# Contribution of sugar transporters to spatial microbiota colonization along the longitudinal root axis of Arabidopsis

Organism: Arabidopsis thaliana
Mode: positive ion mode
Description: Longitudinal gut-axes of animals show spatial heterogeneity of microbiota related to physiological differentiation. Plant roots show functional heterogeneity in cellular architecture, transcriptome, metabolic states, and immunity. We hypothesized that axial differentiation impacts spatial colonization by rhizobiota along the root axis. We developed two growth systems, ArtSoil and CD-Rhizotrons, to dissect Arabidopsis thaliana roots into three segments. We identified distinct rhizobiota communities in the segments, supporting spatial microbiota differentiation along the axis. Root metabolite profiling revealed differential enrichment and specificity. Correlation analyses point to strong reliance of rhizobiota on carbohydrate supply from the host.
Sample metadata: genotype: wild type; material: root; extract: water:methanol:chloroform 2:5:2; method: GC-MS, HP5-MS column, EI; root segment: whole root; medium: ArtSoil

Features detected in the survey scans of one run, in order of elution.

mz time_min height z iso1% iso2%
484.423 24.23 4.6e3 1 44 15
329.043 24.24 3.0e3 - - -
255.025 24.24 3.3e3 1 20 -
207.164 24.26 3.0e3 - - -
217.106 24.26 3.6e3 - - -
197.083 24.29 2.8e3 1 23 -
217.106 24.37 2.7e3 - - -
328.041 24.37 3.2e3 - - -
329.041 24.38 2.8e3 - - -
193.001 24.38 4.2e3 - - -
207.167 24.38 2.9e3 - - -
207.163 24.40 2.9e3 - - -
193.004 24.41 3.6e3 - - -
207.167 24.44 2.7e3 - - -
328.038 24.46 2.8e3 - - -
223.089 24.48 2.8e3 - - -
503.122 24.49 6.9e3 - - -
204.105 24.49 7.5e3 - - -
295.111 24.49 4.4e3 - - -
343.043 24.49 4.0e3 - - -
207.166 24.49 3.2e3 - - -
401.004 24.49 2.9e3 1 34 -
505.117 24.49 2.8e3 - - -
355.080 24.49 2.2e4 1 33 23
429.101 24.49 1.9e4 1 43 30
221.091 24.49 1.7e4 1 22 -
217.111 24.49 1.2e4 1 23 -
437.215 24.49 9.1e3 1 37 23
267.013 24.49 6.6e3 - - -
169.073 24.49 5.1e3 - - -
343.038 24.49 4.1e3 - - -
271.124 24.49 3.8e3 1 25 -
129.074 24.49 3.3e3 - - -
451.228 24.49 3.0e3 - - -
191.093 24.49 3.0e3 - - -
401.000 24.49 2.9e3 1 35 -
505.123 24.49 2.8e3 - - -
415.050 24.50 4.4e3 - - -
504.122 24.50 3.8e3 - - -
369.132 24.50 3.0e3 1 36 -
328.036 24.51 2.9e3 - - -
176.991 24.52 3.4e3 - - -
329.043 24.52 2.9e3 - - -
346.098 24.52 2.8e3 - - -
267.016 24.54 5.7e3 - - -
328.042 24.56 2.9e3 - - -
343.041 24.60 3.5e3 - - -
343.044 24.62 3.2e3 - - -
271.124 24.63 3.4e3 - - -
321.132 24.63 1.6e4 1 29 13
169.074 24.63 4.3e3 - - -
321.130 24.64 1.6e4 1 29 13
217.105 24.64 1.0e4 1 26 11
450.225 24.64 6.0e3 1 49 22
243.130 24.64 3.8e3 1 25 -
361.180 24.64 1.2e4 1 33 16
129.075 24.64 3.3e3 - - -
207.166 24.64 2.9e3 - - -
328.042 24.66 3.1e3 - - -
343.049 24.68 3.0e3 - - -
255.025 24.69 3.2e3 - - -
193.001 24.69 3.9e3 - - -
207.167 24.71 3.0e3 - - -
346.097 24.72 3.0e3 - - -
343.045 24.72 3.2e3 - - -
193.003 24.73 4.3e3 - - -
179.093 24.75 4.1e3 - - -
488.384 24.75 5.9e3 1 37 11
238.109 24.75 3.0e3 - - -
219.092 24.75 4.1e3 - - -
236.093 24.75 4.0e3 - - -
207.167 24.79 2.8e3 - - -
248.996 24.82 4.6e3 - - -
217.107 24.83 4.2e3 - - -
403.056 24.84 2.7e3 - - -
343.048 24.84 3.1e3 - - -
207.164 24.85 2.9e3 - - -
207.167 24.89 2.9e3 - - -
328.043 24.91 2.7e3 - - -
343.046 24.94 3.2e3 - - -
328.042 24.95 2.8e3 - - -
207.163 24.98 2.9e3 - - -
328.041 24.99 2.9e3 - - -
193.002 24.99 4.0e3 - - -
129.074 25.04 2.8e3 - - -
255.026 25.04 3.3e3 - - -
207.164 25.09 3.0e3 - - -
217.109 25.10 2.9e3 - - -
343.047 25.16 3.2e3 - - -
329.047 25.21 2.7e3 - - -
328.044 25.26 2.9e3 - - -
193.005 25.27 3.4e3 - - -
207.167 25.28 3.0e3 - - -
193.001 25.31 3.9e3 - - -
193.003 25.33 4.0e3 - - -
193.000 25.35 4.0e3 - - -
328.044 25.35 3.0e3 - - -
329.044 25.35 2.8e3 - - -
217.106 25.36 2.9e3 - - -
328.040 25.36 2.8e3 - - -
